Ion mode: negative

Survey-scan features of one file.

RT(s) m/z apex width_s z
670 206.976 2.2e1 7 -
670 143.869 4.8e0 6 -
671 200.852 8.1e0 4 -
672 103.920 1.2e1 5 -
672 172.862 9.5e0 5 -
672 145.928 1.6e1 6 -
672 125.871 1.1e1 6 -
672 176.856 5.1e0 4 -
673 126.933 7.1e0 3 -
673 134.894 2.1e1 6 -
673 190.927 9.9e0 3 -
673 136.892 8.1e0 2 -
674 114.938 1.4e1 5 -
674 143.992 7.1e0 8 -
674 127.927 7.8e0 5 -
675 206.973 3.3e1 6 -
675 200.859 1.0e1 9 -
676 137.010 3.6e1 36 -
676 110.948 3.0e0 3 -
677 114.933 1.3e1 8 -
677 135.899 4.1e0 4 -
677 125.875 1.1e1 3 -
678 173.875 1.3e1 4 -
678 145.931 2.5e1 5 -
678 103.922 1.3e1 3 -
679 297.149 2.1e1 6 -
679 118.995 6.8e0 3 -
680 117.927 3.2e1 4 -
680 125.873 1.0e1 5 -
681 172.868 1.3e1 7 -
681 378.765 6.1e0 4 -
681 405.268 3.0e0 5 -
681 199.852 1.6e1 10 -
681 198.871 6.1e0 4 -
682 136.884 4.1e0 4 -
683 143.990 7.1e0 6 -
684 134.990 1.4e1 8 -
684 169.875 6.1e0 6 -
684 118.994 5.1e0 4 -
684 128.927 7.1e0 6 -
